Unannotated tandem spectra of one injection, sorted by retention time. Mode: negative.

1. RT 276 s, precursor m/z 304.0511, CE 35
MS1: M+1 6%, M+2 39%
++++ (over 50%):
61.9868
+++ (15 to 50%):
94.9791, 130.0853
++ (4 to 15%):
64.9497, 108.0316, 110.0868, 116.9836, 143.0444, 166.0529, 174.9526

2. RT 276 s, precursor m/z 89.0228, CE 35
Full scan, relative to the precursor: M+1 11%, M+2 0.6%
++++ (over 50%):
89.0228
+ (up to 4%):
71.0123, 87.0073

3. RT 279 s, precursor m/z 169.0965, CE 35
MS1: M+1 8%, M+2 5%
++++ (over 50%):
169.0966
+++ (15 to 50%):
130.0855
++ (4 to 15%):
71.0122, 94.9791, 125.0953
+ (up to 4%):
66.0334, 68.0124, 95.9951, 99.0431, 142.1216

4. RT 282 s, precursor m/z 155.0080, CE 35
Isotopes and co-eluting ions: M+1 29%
++++ (over 50%):
111.0183
++ (4 to 15%):
112.0217
+ (up to 4%):
59.0123, 110.9848, 111.0478, 155.0083

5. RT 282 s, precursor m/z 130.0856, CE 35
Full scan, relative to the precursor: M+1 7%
++++ (over 50%):
130.0856
+ (up to 4%):
130.0403, 130.0503, 130.1059, 130.1255

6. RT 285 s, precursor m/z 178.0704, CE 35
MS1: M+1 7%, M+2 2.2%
++++ (over 50%):
60.9916
++ (4 to 15%):
61.9868, 116.0701
+ (up to 4%):
59.9838, 71.0123

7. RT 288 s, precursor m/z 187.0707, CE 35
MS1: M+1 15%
++++ (over 50%):
125.0703, 127.0495, 145.0602
+++ (15 to 50%):
58.0283, 169.0603, 187.0708
++ (4 to 15%):
101.0704, 115.0192, 128.0336, 143.0809

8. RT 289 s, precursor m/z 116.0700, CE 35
++++ (over 50%):
74.0231
+++ (15 to 50%):
59.9837
++ (4 to 15%):
60.9916, 72.0439, 73.0280, 86.0232, 116.0701
+ (up to 4%):
72.9681, 75.0266, 98.0230

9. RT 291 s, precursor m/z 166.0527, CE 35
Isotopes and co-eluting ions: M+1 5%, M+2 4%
++++ (over 50%):
166.0526
+++ (15 to 50%):
79.9557
++ (4 to 15%):
68.9942
+ (up to 4%):
80.9635

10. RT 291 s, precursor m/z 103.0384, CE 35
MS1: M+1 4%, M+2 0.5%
++++ (over 50%):
59.0123, 59.0235
+++ (15 to 50%):
73.0279, 103.0383
++ (4 to 15%):
57.0331
+ (up to 4%):
59.0486, 60.0075, 60.0268, 85.0278

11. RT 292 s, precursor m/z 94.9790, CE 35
++++ (over 50%):
76.9684, 94.9789

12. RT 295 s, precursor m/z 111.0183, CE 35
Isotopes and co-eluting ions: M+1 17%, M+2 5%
++++ (over 50%):
111.0184
++ (4 to 15%):
67.0287
+ (up to 4%):
63.0612, 85.9319

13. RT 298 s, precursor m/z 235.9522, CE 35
++++ (over 50%):
61.9868
++ (4 to 15%):
220.1456
+ (up to 4%):
101.0703, 173.0551, 221.1490

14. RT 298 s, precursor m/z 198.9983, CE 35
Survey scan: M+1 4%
++++ (over 50%):
128.9951
+++ (15 to 50%):
58.9923, 68.9941
++ (4 to 15%):
62.9626, 146.9860, 155.1059, 181.1326
+ (up to 4%):
80.9732, 130.9911, 137.0954

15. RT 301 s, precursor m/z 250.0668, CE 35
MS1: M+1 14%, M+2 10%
++++ (over 50%):
61.9868
+++ (15 to 50%):
166.0525, 187.0705
++ (4 to 15%):
125.0702, 127.0495, 145.0597, 169.0600
+ (up to 4%):
128.0332, 143.0811, 246.1172

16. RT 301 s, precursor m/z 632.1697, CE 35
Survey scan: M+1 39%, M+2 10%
++++ (over 50%):
511.1562
+++ (15 to 50%):
525.1744, 526.1812, 602.1584
++ (4 to 15%):
203.0808, 225.0631, 498.1483, 510.1492, 558.1686
+ (up to 4%):
413.9389

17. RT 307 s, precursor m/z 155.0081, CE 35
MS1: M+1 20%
++++ (over 50%):
111.0184
++ (4 to 15%):
112.0218
+ (up to 4%):
110.9862, 111.0461, 155.0083

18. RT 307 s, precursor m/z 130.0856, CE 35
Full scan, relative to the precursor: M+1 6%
++++ (over 50%):
130.0856
+ (up to 4%):
69.0327, 86.0595, 112.0387

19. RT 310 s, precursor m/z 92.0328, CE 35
++++ (over 50%):
92.0329
+ (up to 4%):
60.0150, 60.9398, 73.0099, 74.0222, 74.9893, 75.9887

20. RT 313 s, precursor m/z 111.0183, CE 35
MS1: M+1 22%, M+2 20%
++++ (over 50%):
68.9942
+++ (15 to 50%):
85.0280
++ (4 to 15%):
82.4067, 91.2406, 100.4942, 101.1915, 104.4879, 105.3098

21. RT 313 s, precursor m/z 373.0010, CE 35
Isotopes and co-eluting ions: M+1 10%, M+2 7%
++++ (over 50%):
199.0361
+++ (15 to 50%):
62.9626
+ (up to 4%):
80.9730, 198.9660, 199.1156

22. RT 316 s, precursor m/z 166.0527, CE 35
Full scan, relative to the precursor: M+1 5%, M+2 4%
++++ (over 50%):
166.0526
+++ (15 to 50%):
79.9557
++ (4 to 15%):
68.9941
+ (up to 4%):
80.9635, 122.0312

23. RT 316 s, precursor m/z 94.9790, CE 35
++++ (over 50%):
76.9684
+++ (15 to 50%):
94.9789
+ (up to 4%):
76.9886

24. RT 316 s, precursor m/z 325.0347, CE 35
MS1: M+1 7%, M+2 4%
++++ (over 50%):
124.9897
+ (up to 4%):
79.9556, 94.9792, 124.9532, 199.0363

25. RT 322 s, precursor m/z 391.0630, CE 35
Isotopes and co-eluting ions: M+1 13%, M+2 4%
++++ (over 50%):
129.0175, 199.0360
++ (4 to 15%):
57.0331, 62.9625, 85.0279, 191.0181
+ (up to 4%):
71.0122, 80.9730, 101.0225, 128.9784

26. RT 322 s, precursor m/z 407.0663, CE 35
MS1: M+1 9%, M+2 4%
++++ (over 50%):
62.9626, 199.0361, 343.0957
+++ (15 to 50%):
80.9731, 325.0851, 389.0565
++ (4 to 15%):
207.0223, 270.9938
+ (up to 4%):
151.0152, 225.0325

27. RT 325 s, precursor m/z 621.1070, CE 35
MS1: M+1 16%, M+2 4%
++++ (over 50%):
199.0360
++ (4 to 15%):
62.9625
+ (up to 4%):
80.9727, 198.9626, 198.9976, 284.9770, 421.0565

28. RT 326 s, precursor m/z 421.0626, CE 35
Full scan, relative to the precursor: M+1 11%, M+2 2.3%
++++ (over 50%):
199.0361
+++ (15 to 50%):
62.9625
+ (up to 4%):
80.9731, 198.9632, 199.0669, 284.9778

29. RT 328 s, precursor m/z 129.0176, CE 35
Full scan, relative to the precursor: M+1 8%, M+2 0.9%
++++ (over 50%):
67.0173
+++ (15 to 50%):
57.0331, 58.9923, 68.9941, 85.0279
++ (4 to 15%):
83.0122, 86.0593, 129.0169
+ (up to 4%):
71.0121, 112.0390

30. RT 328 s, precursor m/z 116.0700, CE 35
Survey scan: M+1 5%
++++ (over 50%):
116.0701
+ (up to 4%):
60.9916, 72.9681, 73.0278

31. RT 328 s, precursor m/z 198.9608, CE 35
++++ (over 50%):
62.9626
+++ (15 to 50%):
80.9731
+ (up to 4%):
78.9575, 198.9631

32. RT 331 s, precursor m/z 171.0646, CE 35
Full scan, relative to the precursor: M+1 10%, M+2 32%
++++ (over 50%):
154.9461, 155.0448
+++ (15 to 50%):
58.0282, 96.0075, 111.0546, 114.0180, 129.0904, 154.9583
++ (4 to 15%):
70.0283, 78.9573

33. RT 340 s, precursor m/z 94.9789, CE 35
++++ (over 50%):
76.9684
+++ (15 to 50%):
94.9789

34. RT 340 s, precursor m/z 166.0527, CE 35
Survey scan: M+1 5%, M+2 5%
++++ (over 50%):
166.0526
+++ (15 to 50%):
79.9557
++ (4 to 15%):
68.9941
+ (up to 4%):
79.9768, 80.9635, 122.0317

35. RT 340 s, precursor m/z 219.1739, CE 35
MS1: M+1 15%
++++ (over 50%):
219.1741
+ (up to 4%):
144.0437

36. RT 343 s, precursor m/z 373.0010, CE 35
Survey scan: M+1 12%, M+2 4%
++++ (over 50%):
199.0361
+++ (15 to 50%):
62.9625
++ (4 to 15%):
80.9729, 129.0176, 198.9522
+ (up to 4%):
216.9637

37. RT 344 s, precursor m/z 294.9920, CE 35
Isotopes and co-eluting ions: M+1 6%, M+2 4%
++++ (over 50%):
111.0071, 120.9754, 138.9858, 155.0140
+++ (15 to 50%):
83.0122, 129.0176, 188.9850, 232.9917
++ (4 to 15%):
144.9945, 170.9911

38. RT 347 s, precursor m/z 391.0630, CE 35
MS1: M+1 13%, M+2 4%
++++ (over 50%):
199.0361
+++ (15 to 50%):
129.0176
++ (4 to 15%):
62.9626
+ (up to 4%):
57.0330, 80.9731, 85.0278, 101.0228, 155.0141, 191.0183, 199.1069

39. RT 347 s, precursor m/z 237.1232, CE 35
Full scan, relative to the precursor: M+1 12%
++++ (over 50%):
237.1232
+++ (15 to 50%):
166.0528
++ (4 to 15%):
136.9393, 193.1332
+ (up to 4%):
61.9868, 80.9730, 114.0546, 118.9290, 148.9999, 188.9698

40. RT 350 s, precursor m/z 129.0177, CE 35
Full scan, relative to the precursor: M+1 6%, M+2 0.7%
++++ (over 50%):
88.0388
++ (4 to 15%):
87.0437
+ (up to 4%):
59.0123, 70.0280, 89.0421, 102.0178

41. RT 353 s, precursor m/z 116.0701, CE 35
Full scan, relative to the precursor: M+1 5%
++++ (over 50%):
116.0701
+ (up to 4%):
54.0557, 56.8895, 60.9914, 72.0438, 73.0280, 98.0231

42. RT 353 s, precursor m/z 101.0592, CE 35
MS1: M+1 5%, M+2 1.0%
++++ (over 50%):
56.9943, 60.9916, 101.0591
++ (4 to 15%):
99.0412
+ (up to 4%):
71.0122, 73.0280, 91.9871

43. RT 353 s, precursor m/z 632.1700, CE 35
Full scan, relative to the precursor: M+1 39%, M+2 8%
++++ (over 50%):
511.1563
+++ (15 to 50%):
199.0357, 526.1829, 602.1575
++ (4 to 15%):
498.1465, 525.1727, 528.1553
+ (up to 4%):
60.9286, 160.8990, 374.8305

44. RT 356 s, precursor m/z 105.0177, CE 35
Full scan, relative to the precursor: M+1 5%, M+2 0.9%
++++ (over 50%):
72.9915, 105.0176
+++ (15 to 50%):
59.0123
++ (4 to 15%):
75.0070
+ (up to 4%):
61.0280

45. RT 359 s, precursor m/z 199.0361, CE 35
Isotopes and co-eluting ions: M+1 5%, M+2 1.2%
++++ (over 50%):
62.9626, 199.0361
+++ (15 to 50%):
80.9730
++ (4 to 15%):
128.9951
+ (up to 4%):
58.9923, 68.9940, 78.9575, 146.9859

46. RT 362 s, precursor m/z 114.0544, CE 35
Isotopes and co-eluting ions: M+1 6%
++++ (over 50%):
114.0544
+ (up to 4%):
66.0333, 71.0123, 86.0231, 112.0390

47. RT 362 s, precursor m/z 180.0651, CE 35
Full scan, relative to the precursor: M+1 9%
++++ (over 50%):
119.0486, 163.0384, 180.0650
+++ (15 to 50%):
72.0075, 93.0329
+ (up to 4%):
74.0228, 106.0408, 120.0517, 134.0592, 164.0410

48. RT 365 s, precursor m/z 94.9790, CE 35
++++ (over 50%):
76.9684
+++ (15 to 50%):
94.9789

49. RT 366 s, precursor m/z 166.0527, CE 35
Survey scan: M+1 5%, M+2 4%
++++ (over 50%):
166.0527
+++ (15 to 50%):
79.9557
++ (4 to 15%):
68.9942
+ (up to 4%):
79.9759, 80.9635, 122.0311, 122.9658, 124.0057

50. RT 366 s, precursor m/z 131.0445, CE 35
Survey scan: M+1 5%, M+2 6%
++++ (over 50%):
73.0278, 90.0442, 115.9190
+++ (15 to 50%):
60.0427, 80.9638, 128.9555

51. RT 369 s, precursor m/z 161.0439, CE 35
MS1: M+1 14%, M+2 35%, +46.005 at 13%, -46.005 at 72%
++++ (over 50%):
71.0121, 96.9648, 119.0488
+++ (15 to 50%):
63.9609, 72.0074, 85.0279, 101.0230, 103.0023, 115.8643, 124.0529

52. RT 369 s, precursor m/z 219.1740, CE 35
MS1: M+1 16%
++++ (over 50%):
219.1741
+ (up to 4%):
60.9916, 129.9981

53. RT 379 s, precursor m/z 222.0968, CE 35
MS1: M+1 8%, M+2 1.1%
++++ (over 50%):
60.9915
+++ (15 to 50%):
73.0279, 101.0228
++ (4 to 15%):
57.0330, 59.0123, 59.9838, 71.0124, 83.0121, 87.0071, 130.0491

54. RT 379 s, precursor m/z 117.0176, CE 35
++++ (over 50%):
60.9916, 73.0279
+++ (15 to 50%):
59.0123, 72.9680, 74.9922, 117.0177
++ (4 to 15%):
50.0470, 71.0488, 112.9004

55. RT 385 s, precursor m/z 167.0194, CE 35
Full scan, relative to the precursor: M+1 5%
++++ (over 50%):
124.0135, 167.0194
++ (4 to 15%):
68.9942, 96.0186
+ (up to 4%):
69.0078, 79.9556, 97.0028, 124.0507, 125.0170, 142.0241

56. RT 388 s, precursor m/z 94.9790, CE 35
++++ (over 50%):
76.9684
+++ (15 to 50%):
94.9789

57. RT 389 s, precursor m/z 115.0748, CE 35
++++ (over 50%):
71.0123, 115.0748
++ (4 to 15%):
59.0124, 68.9942, 71.0485, 82.0684
+ (up to 4%):
58.0579

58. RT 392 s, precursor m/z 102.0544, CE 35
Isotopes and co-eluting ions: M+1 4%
++++ (over 50%):
102.0544
+++ (15 to 50%):
59.0123
++ (4 to 15%):
59.0236, 73.0280
+ (up to 4%):
53.9187, 57.0331, 84.0002, 84.0159

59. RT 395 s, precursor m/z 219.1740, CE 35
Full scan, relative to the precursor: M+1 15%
++++ (over 50%):
219.1741
+++ (15 to 50%):
80.9152
++ (4 to 15%):
78.9172
+ (up to 4%):
148.9993

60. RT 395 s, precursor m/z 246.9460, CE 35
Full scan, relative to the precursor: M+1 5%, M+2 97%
++++ (over 50%):
167.0194
++ (4 to 15%):
78.9172, 124.0135
+ (up to 4%):
166.9632, 167.0428, 196.0628

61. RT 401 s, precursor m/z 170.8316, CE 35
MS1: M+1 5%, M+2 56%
++++ (over 50%):
170.8316
++ (4 to 15%):
96.9584, 127.0748
+ (up to 4%):
109.0643

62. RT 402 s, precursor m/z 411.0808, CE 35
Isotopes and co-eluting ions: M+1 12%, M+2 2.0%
++++ (over 50%):
347.1098
+++ (15 to 50%):
62.9626, 393.0705
++ (4 to 15%):
80.9731, 329.0999, 375.0600
+ (up to 4%):
80.9151, 199.0361, 299.0877, 345.0499

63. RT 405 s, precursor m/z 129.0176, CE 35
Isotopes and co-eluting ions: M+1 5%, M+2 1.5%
++++ (over 50%):
58.9923, 68.9941, 85.0279
+++ (15 to 50%):
57.0331, 67.0173
++ (4 to 15%):
68.0488, 129.0171
+ (up to 4%):
71.0122, 74.0231, 83.0121

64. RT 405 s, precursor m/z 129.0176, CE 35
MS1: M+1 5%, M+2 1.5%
++++ (over 50%):
70.0556, 87.0434, 88.0387
+++ (15 to 50%):
57.0332, 69.0523, 73.0277, 85.0284, 90.9032, 92.9262, 113.0223

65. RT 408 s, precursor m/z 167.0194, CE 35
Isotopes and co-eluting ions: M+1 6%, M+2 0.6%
++++ (over 50%):
124.0135, 167.0194
++ (4 to 15%):
96.0186
+ (up to 4%):
68.9940, 69.0079, 97.0024, 123.0297, 123.9772, 125.0168, 142.0245

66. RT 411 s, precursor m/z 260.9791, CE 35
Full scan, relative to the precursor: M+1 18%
++++ (over 50%):
80.9152
+++ (15 to 50%):
78.9172
+ (up to 4%):
80.8939

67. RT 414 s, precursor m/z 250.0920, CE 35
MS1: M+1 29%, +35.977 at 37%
++++ (over 50%):
68.0490, 130.0492
+++ (15 to 50%):
88.0388, 110.0595
++ (4 to 15%):
59.0124, 66.0334, 71.0124, 73.0279, 92.0489, 109.0278

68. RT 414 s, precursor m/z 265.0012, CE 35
++++ (over 50%):
78.9172
++ (4 to 15%):
80.9152

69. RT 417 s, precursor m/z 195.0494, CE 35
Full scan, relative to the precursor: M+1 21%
++++ (over 50%):
75.0071, 195.0495
+++ (15 to 50%):
89.0228, 129.0176, 177.0388
++ (4 to 15%):
59.0123, 71.0122, 72.9915, 87.0071, 99.0071

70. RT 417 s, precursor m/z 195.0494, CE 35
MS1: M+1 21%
++++ (over 50%):
75.0071
+++ (15 to 50%):
76.0105, 130.0209, 178.0421
++ (4 to 15%):
59.0123, 72.9915, 87.0071, 89.0227, 90.0261, 160.8403

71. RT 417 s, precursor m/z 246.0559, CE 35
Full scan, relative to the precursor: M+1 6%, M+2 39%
++++ (over 50%):
166.0527, 196.0634
++ (4 to 15%):
79.9554
+ (up to 4%):
102.0261, 119.0335, 166.0299, 167.0195, 195.9841, 196.0343, 196.1016

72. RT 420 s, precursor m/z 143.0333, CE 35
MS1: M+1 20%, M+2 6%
++++ (over 50%):
71.0123
+++ (15 to 50%):
83.0486, 87.0072, 101.0589, 115.0020
++ (4 to 15%):
56.9945, 59.0126, 73.0188, 74.0233, 102.0546

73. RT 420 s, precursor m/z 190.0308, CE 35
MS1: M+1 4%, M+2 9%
++++ (over 50%):
87.0071, 111.0071
+++ (15 to 50%):
57.0331, 62.9626, 71.0123, 85.0279, 129.0176
++ (4 to 15%):
72.9915, 101.0227, 112.0104

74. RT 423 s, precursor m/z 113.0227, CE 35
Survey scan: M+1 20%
++++ (over 50%):
71.0122, 87.0346
+++ (15 to 50%):
86.0312
++ (4 to 15%):
58.0366, 59.0400, 71.0489, 72.0157, 85.0236, 88.0379, 97.0193

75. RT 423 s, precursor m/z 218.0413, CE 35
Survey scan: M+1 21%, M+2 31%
++++ (over 50%):
50.8691, 53.4922, 58.6513, 71.5427, 74.2767, 75.2382, 75.8076, 93.0673, 99.4700, 152.4963

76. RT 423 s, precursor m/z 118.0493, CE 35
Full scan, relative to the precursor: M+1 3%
++++ (over 50%):
59.0123, 72.0075, 74.0231
+++ (15 to 50%):
71.0123, 89.0413, 118.0493
++ (4 to 15%):
58.0044, 60.0431, 72.9914
+ (up to 4%):
89.0227

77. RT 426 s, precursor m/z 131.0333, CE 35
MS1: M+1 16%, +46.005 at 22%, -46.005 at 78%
++++ (over 50%):
86.0310, 87.0346, 115.0295
+++ (15 to 50%):
71.0122, 72.0154, 73.0190, 73.0280, 75.0345, 80.9635, 88.0379

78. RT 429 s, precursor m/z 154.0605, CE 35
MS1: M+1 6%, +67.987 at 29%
++++ (over 50%):
154.0606
+++ (15 to 50%):
93.0442, 137.0339
++ (4 to 15%):
61.0190, 72.0075, 74.0223, 81.0441, 108.0551, 110.0706, 136.0500

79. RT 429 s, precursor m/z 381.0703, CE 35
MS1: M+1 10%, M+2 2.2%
++++ (over 50%):
317.0992
+++ (15 to 50%):
62.9626, 363.0601
++ (4 to 15%):
80.9730, 195.0495, 299.0887, 345.0497
+ (up to 4%):
124.0056, 201.0693, 269.0787

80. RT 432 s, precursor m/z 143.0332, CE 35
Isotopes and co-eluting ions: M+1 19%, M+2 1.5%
++++ (over 50%):
71.0123
+++ (15 to 50%):
73.0190, 83.0484, 86.0313, 87.0072, 87.0346, 89.0141, 115.0020, 127.0494, 128.0334

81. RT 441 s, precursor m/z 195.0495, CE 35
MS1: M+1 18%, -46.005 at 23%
++++ (over 50%):
75.0071, 195.0494
+++ (15 to 50%):
89.0228, 129.0175, 177.0388
++ (4 to 15%):
59.0123, 71.0123, 72.9915, 87.0071, 99.0070

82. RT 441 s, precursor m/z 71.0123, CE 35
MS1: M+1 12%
++++ (over 50%):
71.0123
+ (up to 4%):
54.0165, 56.2865, 67.0536

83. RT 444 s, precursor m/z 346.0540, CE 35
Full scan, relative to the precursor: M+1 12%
++++ (over 50%):
78.9574
+++ (15 to 50%):
96.9679
++ (4 to 15%):
134.0454, 150.9786, 346.0548
+ (up to 4%):
78.9782, 138.9782, 192.9895, 211.0001

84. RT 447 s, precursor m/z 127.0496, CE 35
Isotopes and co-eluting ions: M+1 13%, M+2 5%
++++ (over 50%):
88.0387
+ (up to 4%):
58.9923, 68.9941, 88.0172, 88.0636

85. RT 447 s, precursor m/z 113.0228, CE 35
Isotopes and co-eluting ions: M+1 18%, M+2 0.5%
++++ (over 50%):
85.0279
+++ (15 to 50%):
84.0200
++ (4 to 15%):
57.0331, 67.0174, 71.0122, 83.0122, 86.0313, 95.0123, 113.0228
+ (up to 4%):
55.0174

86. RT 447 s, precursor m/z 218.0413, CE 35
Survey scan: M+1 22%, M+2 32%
++++ (over 50%):
51.6036, 54.1739, 55.0242, 61.3929, 79.9174, 88.1023, 88.4427, 91.2414

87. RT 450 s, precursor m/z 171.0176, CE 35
++++ (over 50%):
71.0122, 99.0070, 129.0540, 154.9463
+++ (15 to 50%):
59.0124, 83.0124, 87.0073, 102.9873, 111.0438, 111.0801

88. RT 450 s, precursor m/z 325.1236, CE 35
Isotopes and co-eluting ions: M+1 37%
++++ (over 50%):
145.0601
+++ (15 to 50%):
127.0495
++ (4 to 15%):
128.0335
+ (up to 4%):
84.0437, 101.0703, 109.0391, 125.0340, 145.0181, 145.1088

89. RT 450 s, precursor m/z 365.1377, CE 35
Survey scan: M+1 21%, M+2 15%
++++ (over 50%):
61.0190, 71.0122, 74.0223, 89.0228, 92.0328
+++ (15 to 50%):
59.0123, 101.0226, 105.0361, 118.0395, 123.0466

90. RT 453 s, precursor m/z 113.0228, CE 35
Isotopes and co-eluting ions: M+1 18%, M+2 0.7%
++++ (over 50%):
86.0312, 87.0346
+++ (15 to 50%):
58.0364, 71.0123, 88.0379
++ (4 to 15%):
59.0397, 85.0187, 85.0234, 86.0266, 97.0187

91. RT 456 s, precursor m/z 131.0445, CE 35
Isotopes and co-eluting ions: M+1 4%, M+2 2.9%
++++ (over 50%):
72.9915, 89.0421
+++ (15 to 50%):
71.0124, 86.0312, 87.0346, 88.0384, 115.0299, 116.0238
++ (4 to 15%):
73.0191, 116.0332

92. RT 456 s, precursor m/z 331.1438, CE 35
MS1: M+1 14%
++++ (over 50%):
145.0601
+++ (15 to 50%):
127.0496
++ (4 to 15%):
128.0336
+ (up to 4%):
101.0704, 109.0392, 125.0339, 145.0833, 145.1057, 146.0639

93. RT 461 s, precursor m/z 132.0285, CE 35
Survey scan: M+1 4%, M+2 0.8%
++++ (over 50%):
88.0388
+++ (15 to 50%):
132.0285
++ (4 to 15%):
114.0181
+ (up to 4%):
72.9915, 86.0234, 88.0615, 89.0421, 115.0209

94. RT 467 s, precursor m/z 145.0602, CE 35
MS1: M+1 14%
++++ (over 50%):
127.0495, 145.0602
+++ (15 to 50%):
84.0438, 109.0392, 128.0336
++ (4 to 15%):
74.0231, 101.0704, 102.0544, 125.0340, 128.0530

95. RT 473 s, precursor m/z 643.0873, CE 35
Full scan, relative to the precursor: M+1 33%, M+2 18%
++++ (over 50%):
313.0516
+++ (15 to 50%):
267.0463, 269.0618, 295.0407
++ (4 to 15%):
241.0667, 285.0392, 329.0291, 369.0084, 495.0871, 509.1026

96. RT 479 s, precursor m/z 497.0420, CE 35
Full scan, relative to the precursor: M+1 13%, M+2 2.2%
++++ (over 50%):
157.0966
+++ (15 to 50%):
143.0808
++ (4 to 15%):
86.0231, 114.0544, 155.0810, 365.0732
+ (up to 4%):
74.0231, 158.1003, 337.9894, 409.0626

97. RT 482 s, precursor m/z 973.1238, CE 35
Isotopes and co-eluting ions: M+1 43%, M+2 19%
++++ (over 50%):
681.0342
+++ (15 to 50%):
637.0441
++ (4 to 15%):
159.1125, 273.0714, 291.0826, 595.0322, 635.0276
+ (up to 4%):
88.0387, 313.0526, 619.0329

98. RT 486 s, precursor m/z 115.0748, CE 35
++++ (over 50%):
71.0123, 115.0748
+++ (15 to 50%):
71.0486
++ (4 to 15%):
59.0124, 68.9943, 74.0230, 86.0307, 98.0236

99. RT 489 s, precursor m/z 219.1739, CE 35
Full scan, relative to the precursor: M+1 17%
++++ (over 50%):
219.1741
+ (up to 4%):
219.0789, 219.1010, 219.1390, 219.2194, 219.2583

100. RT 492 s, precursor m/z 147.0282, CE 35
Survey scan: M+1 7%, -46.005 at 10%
++++ (over 50%):
85.0279, 87.0071, 147.0282
+++ (15 to 50%):
57.0331, 59.0123, 129.0176
++ (4 to 15%):
71.0123, 75.0071, 101.0227, 103.0382

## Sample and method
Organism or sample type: Mus musculus
Instrument: Thermo Q Exactive Orbitrap
Sample: time: embryonic day 12; health: diabetic pregnancy (hyperglycemic); genotype: Akita diabetic dam; treatment: 13C-glucose infusion of dam for 3 hours; material: maternal serum
Dataset: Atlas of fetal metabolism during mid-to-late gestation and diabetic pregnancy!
